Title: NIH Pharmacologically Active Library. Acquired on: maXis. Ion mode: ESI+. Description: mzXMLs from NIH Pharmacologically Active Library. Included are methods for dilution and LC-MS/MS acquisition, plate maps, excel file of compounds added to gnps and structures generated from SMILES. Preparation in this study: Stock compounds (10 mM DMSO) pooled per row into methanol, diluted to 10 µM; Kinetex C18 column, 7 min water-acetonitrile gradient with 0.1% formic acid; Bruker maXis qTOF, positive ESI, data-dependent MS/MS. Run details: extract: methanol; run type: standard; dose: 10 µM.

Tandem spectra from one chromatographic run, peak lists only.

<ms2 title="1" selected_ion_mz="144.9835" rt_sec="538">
<mz_array>59.9868 103.9561 105.9550 116.9747 121.9659 123.9620 131.0569 131.9561 132.0705</mz_array>
<intensity_array>7 100 17 15 31 17 15 40 15</intensity_array>
</ms2>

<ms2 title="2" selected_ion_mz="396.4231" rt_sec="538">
<mz_array>90.9696 130.1595 165.1453 182.9878 199.0911 199.1332 223.1271 226.9488 239.1347 257.1724 257.1979 257.2234 260.3163 260.7500 263.1208 284.2854 284.3231 293.1805 295.7180 308.2378 340.3556 341.3608 360.2245 364.1677 379.3077 394.2884 394.3452 396.4190</mz_array>
<intensity_array>11 9 10 7 7 9 8 8 10 9 8 12 8 9 9 9 9 7 10 10 18 10 8 8 8 7 9 100</intensity_array>
</ms2>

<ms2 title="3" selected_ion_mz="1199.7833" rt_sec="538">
<mz_array>145.9874 158.9684 219.1727 220.1663 226.9534 259.1729 261.1776 262.9045 388.1911 450.1230 470.0503 555.3644 564.2316 599.9003 638.2351 651.8326 660.8118 686.4326 732.4199 741.8820 777.5433 897.5831 898.5299 923.5911 1029.8191 1194.6536 1197.7629 1199.7731</mz_array>
<intensity_array>12 21 34 16 13 26 15 19 12 15 18 14 15 12 14 13 16 13 12 12 15 20 13 12 14 12 21 100</intensity_array>
</ms2>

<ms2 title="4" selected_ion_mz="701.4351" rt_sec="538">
<mz_array>149.1001 158.9601 183.9907 203.1783 221.1367 226.9548 227.9514 228.1466 229.1490 273.1651 285.0014 380.3762 480.3110 498.2765 521.1522 537.3898 541.6833 587.4229 617.3597 620.9114 630.1304 645.3688 646.3699 647.4243 676.9334 698.1525 698.4274 699.4329</mz_array>
<intensity_array>26 62 29 23 25 45 27 21 28 21 20 22 28 23 21 26 20 26 21 22 21 100 60 31 21 22 32 43</intensity_array>
</ms2>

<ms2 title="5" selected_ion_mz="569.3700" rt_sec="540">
<mz_array>152.0906 157.8585 158.9648 159.9711 226.9507 239.0853 279.0849 280.2099 297.1022 298.8200 300.9224 309.1363 311.2998 313.3428 365.2164 375.1458 375.4119 440.4337 475.3074 478.4281 482.3061 504.3865 524.4421 565.1724 565.5226 566.4412 567.2356 569.3724</mz_array>
<intensity_array>16 35 100 21 20 27 20 21 17 22 16 17 23 15 21 20 17 16 21 31 21 19 15 17 16 19 29 20</intensity_array>
</ms2>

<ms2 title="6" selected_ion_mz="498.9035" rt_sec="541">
<mz_array>97.9475 101.1265 122.0988 132.0863 156.9494 158.9643 163.1560 184.9094 187.1190 225.1678 226.9512 229.0069 230.9326 235.1254 257.1049 267.0575 277.2058 305.7960 307.2142 319.2395 320.2289 332.2969 402.8312 473.2826 483.3551 491.5725 492.4908 497.3076</mz_array>
<intensity_array>24 17 17 16 21 100 31 24 16 22 50 21 24 20 19 16 21 21 18 18 25 20 17 18 15 20 20 19</intensity_array>
</ms2>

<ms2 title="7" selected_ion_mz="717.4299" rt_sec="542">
<mz_array>136.0869 151.1176 158.9681 159.0634 175.9539 184.8857 226.9535 229.9506 242.9216 278.9815 280.1595 296.1454 307.9786 363.1702 441.2182 495.7027 496.3410 497.2790 498.2757 499.2734 567.3740 570.7117 585.8743 608.4457 613.3059 648.4008 701.4470 717.4313</mz_array>
<intensity_array>15 20 17 19 16 19 32 17 17 24 15 16 17 16 24 16 21 100 47 22 19 21 18 18 17 19 20 21</intensity_array>
</ms2>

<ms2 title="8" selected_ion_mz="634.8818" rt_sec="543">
<mz_array>54.9941 74.0498 108.0791 129.9924 133.9847 151.0490 158.9624 190.9169 197.9632 226.9482 229.1092 247.2096 258.2868 283.2460 311.2881 315.2335 346.2452 366.8913 474.3481 487.0105 522.0054 525.3530 544.3906 590.2612 591.4175 632.3840 632.4604 632.8796</mz_array>
<intensity_array>29 29 30 39 31 29 59 36 32 100 23 31 34 37 24 29 25 29 27 23 53 27 29 28 26 23 28 34</intensity_array>
</ms2>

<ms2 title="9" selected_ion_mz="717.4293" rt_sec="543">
<mz_array>91.9343 121.0738 121.9712 151.1088 158.9604 180.1021 193.1563 203.1778 214.9556 221.0710 224.9915 226.9580 279.0013 306.9036 312.8351 441.2149 461.7834 477.2742 490.3329 496.2919 497.2770 498.2829 518.6503 567.8953 646.3696 674.1795 715.4338 715.5649</mz_array>
<intensity_array>18 14 17 18 25 15 15 16 14 18 15 15 15 16 18 21 15 16 17 33 100 43 19 17 16 19 23 20</intensity_array>
</ms2>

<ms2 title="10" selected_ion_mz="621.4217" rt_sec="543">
<mz_array>113.0238 128.8941 129.9901 158.9604 169.8250 186.9512 207.1404 216.9164 242.1196 242.9658 265.2552 284.2921 297.1496 307.2663 311.3126 332.7976 352.6857 389.2456 411.1625 495.2593 495.2992 537.4009 574.6551 577.4401 580.4619 619.3818 619.4957 621.4148</mz_array>
<intensity_array>17 14 12 14 12 14 12 23 12 18 12 11 13 12 13 13 17 11 14 11 12 12 12 12 14 20 19 100</intensity_array>
</ms2>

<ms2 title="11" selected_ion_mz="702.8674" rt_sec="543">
<mz_array>79.9875 129.9877 151.9652 158.9642 177.0511 183.0573 185.8903 197.9660 226.9545 227.2092 235.0886 252.8460 252.8808 303.0316 323.1952 355.1607 411.2166 422.2541 434.8867 517.4000 584.7183 641.5916 645.3652 665.4998 687.0358 699.4422 699.4870 699.9503</mz_array>
<intensity_array>22 19 16 61 17 20 19 16 100 20 16 19 20 20 16 18 21 17 19 17 16 16 25 16 24 22 21 19</intensity_array>
</ms2>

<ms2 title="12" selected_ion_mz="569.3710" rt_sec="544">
<mz_array>90.9960 93.1310 129.9040 155.9586 158.9619 160.1271 176.0094 209.1650 226.9533 233.1071 254.8631 259.0810 270.0092 284.2689 315.0288 373.1820 395.1149 409.2522 526.3987 533.7810 534.8207 546.5805 551.5474 565.9102 566.4313 566.8623 567.4528 567.5354</mz_array>
<intensity_array>38 53 36 38 80 36 30 32 100 32 35 30 54 41 49 28 42 38 37 32 31 33 29 36 44 30 48 30</intensity_array>
</ms2>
